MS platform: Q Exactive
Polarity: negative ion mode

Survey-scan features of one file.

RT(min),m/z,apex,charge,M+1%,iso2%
11.63,280.984,3.9e4,-,-,-
11.63,444.009,3.7e4,-,-,-
11.65,336.011,1.4e5,-,-,-
11.66,667.028,1.9e5,1,24,-
11.66,293.050,1.7e5,1,13,-
11.66,445.006,7.3e4,-,-,-
11.66,235.046,5.9e4,-,-,-
11.66,111.057,4.8e4,-,-,-
11.66,387.016,4.8e4,-,-,-
11.66,713.506,4.1e4,-,-,-
11.68,422.785,6.5e4,-,-,-
11.68,458.988,3.8e4,-,-,-
11.68,392.038,8.1e4,-,-,-
11.68,364.053,8.0e4,-,-,-
11.68,149.010,7.9e4,-,-,-
11.68,256.237,6.3e4,-,-,-
11.68,683.000,5.8e4,-,-,-
11.68,124.041,4.5e4,-,-,-
11.68,275.041,3.9e4,-,-,-
11.68,303.017,3.9e4,-,-,-
11.71,371.540,7.2e4,-,-,-
11.71,744.088,7.0e4,-,-,-
11.71,337.012,4.2e4,-,-,-
11.71,259.023,4.1e4,-,-,-
11.73,135.036,4.8e5,-,-,-
11.73,248.974,3.1e5,-,-,-
11.73,334.047,1.6e5,-,-,-
11.73,239.004,1.4e5,-,-,-
11.73,365.022,1.1e5,1,23,-
11.73,422.058,8.6e4,-,-,-
11.73,643.120,7.1e4,1,29,-
11.73,123.902,6.9e4,-,-,-
11.73,424.056,6.0e4,-,-,-
11.73,101.005,5.7e4,-,-,-
11.73,230.987,5.6e4,-,-,-
11.73,230.001,5.5e4,-,-,-
11.73,119.035,4.7e4,-,-,-
11.73,125.025,4.6e4,-,-,-
11.73,295.032,4.4e4,-,-,-
11.73,102.056,3.9e4,-,-,-
